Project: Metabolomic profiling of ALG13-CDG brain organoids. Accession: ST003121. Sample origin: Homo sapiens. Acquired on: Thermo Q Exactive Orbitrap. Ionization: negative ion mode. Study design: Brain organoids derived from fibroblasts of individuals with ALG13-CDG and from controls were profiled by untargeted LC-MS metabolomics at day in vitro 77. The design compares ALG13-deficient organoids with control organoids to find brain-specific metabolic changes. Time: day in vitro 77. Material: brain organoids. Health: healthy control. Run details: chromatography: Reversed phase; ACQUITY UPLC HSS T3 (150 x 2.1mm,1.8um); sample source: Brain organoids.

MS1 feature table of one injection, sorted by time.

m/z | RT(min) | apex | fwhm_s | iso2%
158.119 | 13.02 | 5.7e6 | 95 | -
169.048 | 13.02 | 4.7e6 | 51 | -
156.103 | 13.02 | 4.5e6 | 119 | -
154.087 | 13.02 | 4.3e6 | 67 | -
158.082 | 13.02 | 2.6e6 | 36 | -
246.171 | 13.02 | 5.8e5 | 58 | -
139.040 | 13.02 | 5.6e5 | 41 | -
157.051 | 13.02 | 5.5e5 | 36 | -
184.098 | 13.02 | 5.1e5 | 80 | -
87.009 | 13.03 | 1.0e7 | 8 | -
130.944 | 13.05 | 1.2e7 | 5 | -
144.067 | 13.05 | 1.5e6 | 46 | -
169.017 | 13.05 | 1.3e6 | 195 | -
117.056 | 13.06 | 7.7e6 | 4 | -
112.986 | 13.08 | 5.4e6 | 9 | -
130.944 | 13.09 | 1.1e7 | 3 | -
119.035 | 13.09 | 5.1e6 | 4 | -
103.004 | 13.09 | 2.5e6 | 22 | -
254.078 | 13.09 | 1.8e6 | 10 | -
94.981 | 13.10 | 3.2e6 | 171 | -
108.996 | 13.10 | 1.6e6 | 92 | -
274.166 | 13.10 | 8.5e5 | 24 | -
130.944 | 13.12 | 1.1e7 | 20 | -
189.041 | 13.13 | 6.5e5 | 10 | -
117.019 | 13.15 | 8.9e6 | 9 | -
212.075 | 13.17 | 1.5e7 | 71 | -
117.019 | 13.17 | 1.5e7 | 2 | -
155.002 | 13.17 | 8.0e6 | 67 | -
172.098 | 13.17 | 3.9e6 | 144 | -
186.974 | 13.17 | 8.1e5 | 60 | -
242.140 | 13.17 | 6.4e5 | 60 | -
158.893 | 13.17 | 6.2e5 | 4 | -
199.059 | 13.18 | 5.9e5 | 13 | -
112.986 | 13.21 | 8.4e6 | 8 | -
116.929 | 13.23 | 1.7e7 | 4 | -
112.986 | 13.25 | 1.2e7 | 2 | -
172.062 | 13.25 | 4.9e6 | 12 | -
275.088 | 13.28 | 8.9e5 | 17 | -
99.009 | 13.29 | 3.0e6 | 16 | -
119.024 | 13.29 | 1.4e6 | 13 | -
139.001 | 13.30 | 9.6e5 | 13 | -
73.030 | 13.31 | 4.3e6 | 15 | -
199.022 | 13.31 | 2.8e6 | 13 | -
145.992 | 13.31 | 9.7e5 | 13 | -
221.004 | 13.31 | 8.0e5 | 14 | -
250.039 | 13.33 | 1.8e6 | 10 | -
257.028 | 13.33 | 6.3e5 | 10 | -
231.012 | 13.37 | 8.9e5 | 10 | -
213.911 | 13.37 | 5.3e5 | 15 | -
212.911 | 13.38 | 4.7e6 | 14 | 3
261.072 | 13.38 | 2.2e6 | 17 | -
194.989 | 13.38 | 1.8e6 | 14 | -
252.088 | 13.38 | 6.8e5 | 12 | -
252.994 | 13.38 | 6.1e5 | 9 | -
174.986 | 13.40 | 1.4e6 | 15 | -
226.978 | 13.41 | 3.6e6 | 10 | -
611.145 | 13.42 | 6.5e6 | 14 | 8
216.944 | 13.42 | 6.5e5 | 14 | -
118.023 | 13.42 | 5.3e6 | 3 | -
130.944 | 13.43 | 9.4e6 | 3 | -
247.057 | 13.43 | 2.3e6 | 14 | -
117.022 | 13.43 | 8.0e5 | 3 | -
118.023 | 13.44 | 5.2e6 | 5 | -
305.068 | 13.44 | 1.6e6 | 9 | -
633.127 | 13.44 | 8.8e5 | 14 | -
318.094 | 13.45 | 5.5e5 | 14 | -
130.944 | 13.46 | 1.0e7 | 3 | -
133.014 | 13.46 | 5.8e6 | 24 | -
116.929 | 13.48 | 1.5e7 | 3 | -
119.035 | 13.50 | 5.4e6 | 10 | -
141.056 | 13.50 | 8.7e5 | 5 | -
99.006 | 13.50 | 6.4e5 | 93 | -
133.014 | 13.52 | 8.5e6 | 3 | -
338.066 | 13.53 | 8.2e5 | 12 | -
130.944 | 13.54 | 1.0e7 | 3 | -
115.040 | 13.55 | 8.8e6 | 9 | -
212.075 | 13.57 | 1.1e7 | 3 | -
115.040 | 13.59 | 9.7e6 | 2 | -
141.056 | 13.59 | 9.1e5 | 3 | -
190.054 | 13.62 | 5.4e6 | 3 | -
175.036 | 13.63 | 4.4e6 | 12 | -
147.030 | 13.64 | 1.0e7 | 7 | -
115.040 | 13.65 | 1.4e7 | 4 | -
130.944 | 13.65 | 1.1e7 | 60 | -
132.030 | 13.65 | 2.8e6 | 12 | -
258.207 | 13.65 | 6.1e5 | 56 | -
236.023 | 13.66 | 1.2e6 | 12 | -
210.028 | 13.67 | 3.1e6 | 13 | -
78.959 | 13.67 | 1.1e6 | 99 | -
190.054 | 13.68 | 9.5e6 | 8 | 4
145.087 | 13.68 | 3.3e6 | 33 | -
232.010 | 13.68 | 7.2e5 | 14 | -
125.024 | 13.68 | 5.1e5 | 12 | -
115.040 | 13.70 | 1.7e7 | 5 | -
115.004 | 13.71 | 3.2e6 | 6 | -
113.022 | 13.72 | 1.3e6 | 106 | -
536.069 | 13.72 | 6.8e5 | 11 | -
161.046 | 13.75 | 9.8e6 | 3 | -
228.197 | 13.75 | 5.9e5 | 57 | -
116.929 | 13.77 | 1.6e7 | 13 | -
143.071 | 13.77 | 1.6e6 | 85 | -
131.035 | 13.78 | 7.2e6 | 10 | -
179.035 | 13.79 | 5.4e5 | 24 | -
115.004 | 13.80 | 1.3e7 | 4 | -
212.075 | 13.82 | 1.3e7 | 19 | -
134.018 | 13.83 | 1.5e7 | 4 | -
129.019 | 13.83 | 9.2e6 | 7 | -
145.051 | 13.83 | 2.4e6 | 13 | -
236.999 | 13.83 | 7.4e5 | 14 | -
215.017 | 13.84 | 2.4e6 | 14 | -
154.996 | 13.85 | 5.9e5 | 14 | -
71.014 | 13.86 | 1.0e6 | 9 | -
243.048 | 13.88 | 2.8e6 | 11 | -
174.041 | 13.88 | 2.5e6 | 2 | -
317.048 | 13.88 | 6.9e5 | 10 | -
183.027 | 13.90 | 1.2e6 | 13 | -
323.098 | 13.90 | 9.4e5 | 9 | -
162.049 | 13.91 | 9.3e6 | 13 | -
99.045 | 13.91 | 4.8e6 | 13 | -
260.970 | 13.91 | 1.8e6 | 15 | -
613.140 | 13.92 | 4.3e6 | 10 | 5
169.012 | 13.92 | 2.5e6 | 20 | -
229.033 | 13.92 | 1.2e6 | 12 | -
289.017 | 13.92 | 7.0e5 | 11 | -
271.043 | 13.92 | 6.4e5 | 15 | -
161.049 | 13.93 | 9.5e5 | 8 | -
119.035 | 13.94 | 5.5e6 | 12 | -
71.014 | 13.94 | 1.0e6 | 6 | -
149.034 | 13.94 | 1.2e6 | 15 | -
85.030 | 13.94 | 9.5e5 | 34 | -
163.025 | 13.94 | 9.5e5 | 24 | -
116.007 | 13.94 | 9.2e5 | 17 | -
133.017 | 13.96 | 2.1e6 | 6 | -
133.018 | 13.96 | 6.3e5 | 14 | -
232.939 | 14.00 | 2.3e6 | 21 | -
604.070 | 14.01 | 2.0e6 | 9 | -
587.030 | 14.01 | 9.4e5 | 11 | -
565.048 | 14.03 | 1.3e7 | 11 | -
212.075 | 14.03 | 1.3e7 | 22 | -
273.966 | 14.03 | 5.9e6 | 3 | -
246.955 | 14.03 | 1.2e6 | 14 | -
188.056 | 14.04 | 9.1e6 | 3 | -
174.036 | 14.04 | 1.1e6 | 5 | -
256.044 | 14.06 | 3.8e6 | 14 | -
88.040 | 14.06 | 2.6e6 | 4 | -
196.023 | 14.06 | 1.2e6 | 14 | -
114.020 | 14.07 | 3.9e6 | 14 | -
112.040 | 14.07 | 2.0e6 | 14 | -
175.038 | 14.07 | 2.0e6 | 14 | -
127.077 | 14.07 | 1.8e6 | 41 | -
274.966 | 14.07 | 9.6e5 | 13 | -
371.070 | 14.07 | 9.5e5 | 7 | -
132.030 | 14.07 | 8.8e5 | 14 | -
147.020 | 14.07 | 7.0e5 | 4 | -
349.088 | 14.07 | 5.9e5 | 10 | -
273.966 | 14.08 | 9.1e6 | 5 | -
156.030 | 14.08 | 2.3e6 | 13 | -
567.053 | 14.08 | 5.8e5 | 10 | -
312.069 | 14.09 | 7.9e5 | 14 | -
174.037 | 14.10 | 3.3e6 | 10 | -
174.017 | 14.10 | 6.0e5 | 7 | -
115.921 | 14.11 | 1.4e7 | 2 | -
189.060 | 14.12 | 5.2e6 | 3 | -
115.921 | 14.14 | 1.6e7 | 5 | -
273.966 | 14.15 | 7.2e6 | 5 | -
195.008 | 14.15 | 2.1e6 | 13 | -
628.056 | 14.15 | 1.5e6 | 16 | -
170.046 | 14.15 | 9.1e5 | 5 | -
117.044 | 14.15 | 6.3e5 | 25 | -
128.035 | 14.15 | 2.7e6 | 16 | -
144.067 | 14.15 | 1.9e6 | 16 | -
287.981 | 14.15 | 1.9e6 | 15 | -
134.895 | 14.15 | 5.0e5 | 56 | -
210.038 | 14.16 | 1.1e6 | 14 | -
149.024 | 14.16 | 6.1e5 | 18 | -
174.044 | 14.18 | 2.5e6 | 5 | -
270.059 | 14.19 | 5.3e5 | 14 | -
174.038 | 14.21 | 2.3e6 | 4 | -
152.986 | 14.21 | 2.0e6 | 12 | -
119.035 | 14.22 | 5.3e6 | 29 | -
145.051 | 14.22 | 2.7e6 | 21 | -
176.039 | 14.23 | 3.5e6 | 14 | -
197.043 | 14.24 | 2.8e6 | 41 | -
101.024 | 14.25 | 1.5e7 | 7 | -
202.108 | 14.25 | 1.1e7 | 8 | -
98.061 | 14.25 | 6.1e5 | 14 | -
254.103 | 14.28 | 7.8e5 | 17 | -
116.929 | 14.29 | 1.3e7 | 4 | -
190.018 | 14.29 | 3.0e6 | 13 | -
202.072 | 14.29 | 2.6e6 | 14 | -
206.046 | 14.29 | 1.3e6 | 12 | -
149.009 | 14.32 | 1.6e6 | 18 | -
245.939 | 14.33 | 5.4e5 | 18 | -
283.043 | 14.34 | 6.5e5 | 13 | -
202.108 | 14.35 | 1.5e7 | 6 | -
200.950 | 14.35 | 1.6e6 | 18 | -
118.999 | 14.36 | 1.3e6 | 24 | -
227.017 | 14.36 | 9.1e5 | 16 | -
355.947 | 14.36 | 5.0e5 | 14 | -
313.017 | 14.37 | 1.0e6 | 10 | -
244.939 | 14.38 | 4.6e6 | 18 | 3
117.019 | 14.38 | 2.1e6 | 51 | -
166.996 | 14.40 | 6.6e6 | 16 | -
145.017 | 14.40 | 6.5e5 | 4 | -
248.999 | 14.40 | 6.3e5 | 16 | -
212.075 | 14.41 | 1.3e7 | 35 | -
218.067 | 14.41 | 2.5e6 | 13 | -
168.981 | 14.43 | 8.4e6 | 8 | 5
116.929 | 14.45 | 1.6e7 | 10 | -
147.030 | 14.45 | 6.0e6 | 21 | -
143.035 | 14.45 | 3.2e6 | 14 | -
220.065 | 14.46 | 8.7e5 | 13 | -
189.077 | 14.46 | 6.1e5 | 33 | -
588.076 | 14.48 | 1.1e6 | 11 | -
115.004 | 14.49 | 7.1e6 | 5 | -
101.024 | 14.50 | 1.5e7 | 5 | -
393.071 | 14.50 | 3.8e6 | 11 | 4
202.108 | 14.52 | 1.5e7 | 11 | -
155.002 | 14.52 | 5.1e6 | 28 | -
243.051 | 14.52 | 6.8e5 | 15 | -
138.971 | 14.52 | 6.5e5 | 17 | -
210.008 | 14.55 | 4.9e6 | 16 | 4
130.944 | 14.56 | 9.7e6 | 5 | -
115.004 | 14.57 | 1.2e7 | 5 | -
159.030 | 14.58 | 3.2e6 | 17 | -
197.007 | 14.59 | 1.1e6 | 13 | -
155.002 | 14.61 | 5.3e6 | 6 | -
71.014 | 14.61 | 6.9e5 | 21 | -
130.051 | 14.63 | 1.2e7 | 5 | -
215.995 | 14.63 | 1.6e6 | 9 | -
116.929 | 14.64 | 1.7e7 | 2 | -
127.077 | 14.64 | 4.1e6 | 28 | -
131.071 | 14.64 | 1.9e6 | 36 | -
88.040 | 14.64 | 1.3e6 | 14 | -
173.009 | 14.64 | 1.2e6 | 25 | -
201.077 | 14.64 | 6.7e5 | 18 | -
96.960 | 14.65 | 1.2e7 | 4 | -
131.054 | 14.65 | 6.5e5 | 13 | -
116.929 | 14.66 | 1.6e7 | 8 | -
188.093 | 14.68 | 3.0e6 | 12 | -
293.938 | 14.69 | 5.7e6 | 14 | 4
177.041 | 14.73 | 6.2e5 | 46 | -
291.980 | 14.74 | 2.1e6 | 8 | -
194.927 | 14.75 | 8.1e6 | 4 | -
196.885 | 14.76 | 1.9e6 | 12 | -
259.839 | 14.76 | 1.4e6 | 6 | -
196.923 | 14.76 | 7.0e5 | 8 | -
216.909 | 14.77 | 2.6e6 | 12 | -
98.956 | 14.77 | 2.5e6 | 13 | -
159.066 | 14.77 | 1.2e6 | 52 | -
178.963 | 14.77 | 8.0e5 | 16 | -
118.942 | 14.77 | 6.0e5 | 16 | -
182.997 | 14.77 | 5.8e5 | 10 | -
119.035 | 14.78 | 4.4e6 | 18 | -
218.067 | 14.83 | 7.5e5 | 14 | -
200.859 | 14.83 | 5.4e5 | 38 | -
172.025 | 14.84 | 7.6e5 | 15 | -
187.061 | 14.84 | 5.5e5 | 48 | -
184.986 | 14.85 | 1.4e7 | 4 | -
155.071 | 14.85 | 6.0e6 | 17 | -
173.082 | 14.85 | 5.3e6 | 17 | -
204.051 | 14.85 | 1.5e6 | 13 | -
115.040 | 14.86 | 1.1e7 | 3 | -
282.953 | 14.87 | 4.2e6 | 10 | -
116.983 | 14.87 | 1.9e6 | 21 | -
153.056 | 14.88 | 8.4e6 | 23 | -
284.910 | 14.88 | 2.1e6 | 13 | -
109.066 | 14.88 | 1.1e6 | 23 | -
115.040 | 14.89 | 1.1e7 | 41 | -
181.992 | 14.90 | 5.2e6 | 3 | -
558.065 | 14.90 | 2.6e6 | 13 | 4
275.017 | 14.91 | 6.7e5 | 17 | -
205.035 | 14.92 | 2.7e6 | 21 | -
113.061 | 14.92 | 1.4e6 | 24 | -
266.958 | 14.92 | 7.6e5 | 7 | -
88.988 | 14.93 | 6.9e6 | 27 | -
171.066 | 14.93 | 1.2e6 | 39 | -
184.986 | 14.94 | 1.7e7 | 13 | 1
116.929 | 14.94 | 1.6e7 | 6 | -
168.991 | 14.94 | 6.8e6 | 6 | -
181.992 | 14.94 | 5.8e6 | 9 | -
214.181 | 14.94 | 4.9e6 | 60 | -
156.067 | 14.94 | 1.2e6 | 30 | -
284.111 | 14.94 | 7.1e5 | 22 | -
268.916 | 14.95 | 1.3e6 | 10 | -
260.150 | 14.96 | 5.2e5 | 77 | -
116.929 | 14.99 | 1.7e7 | 5 | -
133.014 | 14.99 | 1.6e7 | 10 | -
174.085 | 14.99 | 6.2e5 | 32 | -
147.030 | 15.00 | 3.2e6 | 28 | -
200.129 | 15.00 | 1.3e6 | 62 | -
206.968 | 15.00 | 9.6e5 | 18 | -
212.075 | 15.03 | 1.3e7 | 93 | -
111.082 | 15.03 | 4.8e6 | 34 | -
280.158 | 15.03 | 2.1e6 | 30 | -
130.944 | 15.05 | 9.9e6 | 13 | -
402.995 | 15.05 | 3.9e6 | 17 | -
156.075 | 15.06 | 6.4e5 | 36 | -
173.082 | 15.10 | 7.0e6 | 26 | -
129.092 | 15.10 | 9.0e5 | 27 | -
155.071 | 15.11 | 7.9e6 | 27 | -
113.022 | 15.11 | 1.4e6 | 59 | -
116.929 | 15.14 | 1.6e7 | 3 | -
133.014 | 15.14 | 1.5e7 | 5 | -
99.006 | 15.14 | 6.8e5 | 55 | -
442.017 | 15.14 | 6.2e5 | 21 | -
127.077 | 15.15 | 5.2e6 | 94 | -
172.958 | 15.15 | 1.8e6 | 45 | -
158.893 | 15.15 | 5.3e5 | 113 | -
116.929 | 15.18 | 1.7e7 | 9 | -
133.014 | 15.18 | 1.4e7 | 10 | -
119.035 | 15.18 | 5.0e6 | 21 | -
130.944 | 15.19 | 1.0e7 | 9 | -
185.009 | 15.19 | 4.2e6 | 15 | -
116.929 | 15.20 | 1.5e7 | 2 | -
97.030 | 15.21 | 6.8e5 | 17 | -
130.944 | 15.27 | 1.1e7 | 3 | -
145.087 | 15.28 | 1.1e7 | 9 | -
175.098 | 15.28 | 8.1e6 | 27 | -
155.002 | 15.28 | 5.9e6 | 51 | -
119.035 | 15.28 | 4.7e6 | 9 | -
161.082 | 15.28 | 7.8e5 | 34 | -
136.077 | 15.28 | 5.9e5 | 181 | -
228.160 | 15.28 | 5.8e5 | 123 | -
116.929 | 15.32 | 1.6e7 | 4 | -
130.944 | 15.32 | 1.0e7 | 2 | -
119.035 | 15.36 | 4.8e6 | 5 | -
145.087 | 15.39 | 1.6e7 | 6 | -
133.014 | 15.39 | 1.2e7 | 6 | -
130.944 | 15.39 | 1.1e7 | 8 | -
147.030 | 15.39 | 3.0e6 | 59 | -
208.134 | 15.39 | 2.7e6 | 106 | -
223.020 | 15.39 | 1.4e6 | 54 | -
165.019 | 15.39 | 9.6e5 | 15 | -
119.035 | 15.48 | 4.6e6 | 7 | -
178.973 | 15.48 | 6.3e5 | 56 | -
352.158 | 15.50 | 5.5e5 | 33 | -
116.929 | 15.51 | 1.5e7 | 2 | -
143.035 | 15.52 | 7.0e6 | 6 | -
145.087 | 15.56 | 1.7e7 | 4 | 1
227.090 | 15.56 | 5.7e5 | 27 | -
130.944 | 15.57 | 1.1e7 | 14 | -
143.035 | 15.64 | 1.5e7 | 17 | -
173.009 | 15.64 | 7.3e6 | 9 | 1
129.019 | 15.64 | 2.7e6 | 17 | -
210.150 | 15.64 | 7.0e5 | 68 | -
158.082 | 15.65 | 8.1e5 | 50 | -
200.093 | 15.67 | 4.0e6 | 20 | -
144.038 | 15.69 | 9.6e5 | 20 | -
133.014 | 15.70 | 8.9e6 | 8 | -
99.045 | 15.70 | 3.4e6 | 22 | -
145.087 | 15.72 | 1.0e7 | 3 | -
155.002 | 15.72 | 4.3e6 | 10 | -
173.009 | 15.73 | 6.2e6 | 2 | -
186.114 | 15.73 | 1.4e6 | 29 | -
141.017 | 15.75 | 1.6e7 | 2 | -
116.929 | 15.75 | 1.5e7 | 2 | -
664.117 | 15.75 | 1.2e6 | 12 | -
191.020 | 15.78 | 5.7e6 | 5 | -
448.004 | 15.78 | 1.2e6 | 19 | -
133.014 | 15.79 | 8.5e6 | 7 | -
119.035 | 15.79 | 4.7e6 | 22 | -
156.075 | 15.81 | 6.4e5 | 26 | -
440.132 | 15.82 | 5.4e5 | 16 | -
266.900 | 15.83 | 8.6e5 | 12 | -
116.929 | 15.84 | 1.6e7 | 9 | -
155.071 | 15.84 | 7.1e6 | 8 | -
166.975 | 15.84 | 1.6e6 | 15 | -
174.023 | 15.84 | 1.1e6 | 12 | -
78.959 | 15.84 | 7.4e5 | 21 | -
130.944 | 15.87 | 1.0e7 | 6 | -
99.082 | 15.87 | 5.9e5 | 30 | -
338.988 | 15.88 | 1.3e7 | 19 | -
121.030 | 15.88 | 5.9e6 | 8 | -
378.097 | 15.89 | 6.8e5 | 10 | -
116.929 | 15.91 | 1.4e7 | 3 | -
121.030 | 15.92 | 1.1e7 | 2 | -
142.051 | 15.92 | 2.3e6 | 15 | -
219.562 | 15.92 | 6.0e5 | 12 | -
130.944 | 15.94 | 1.1e7 | 2 | -
155.002 | 15.94 | 3.9e6 | 21 | -
246.017 | 15.94 | 5.3e5 | 19 | -
268.119 | 15.95 | 6.9e6 | 18 | -
119.035 | 15.95 | 4.6e6 | 4 | -
119.035 | 15.99 | 5.0e6 | 2 | -
269.122 | 15.99 | 1.0e6 | 17 | -
130.944 | 16.00 | 1.1e7 | 10 | -
360.970 | 16.00 | 1.1e6 | 20 | -
286.238 | 16.05 | 5.7e5 | 47 | -
111.009 | 16.07 | 2.9e6 | 23 | -
203.033 | 16.07 | 1.7e6 | 15 | -
101.061 | 16.07 | 1.2e6 | 44 | -
184.098 | 16.08 | 5.8e5 | 97 | -
170.119 | 16.09 | 2.3e6 | 105 | -
116.929 | 16.12 | 1.5e7 | 3 | -
119.035 | 16.16 | 5.1e6 | 10 | -
175.061 | 16.18 | 1.1e7 | 12 | 1
141.017 | 16.20 | 1.5e7 | 3 | -
130.944 | 16.20 | 1.2e7 | 16 | -
119.035 | 16.21 | 5.4e6 | 4 | -
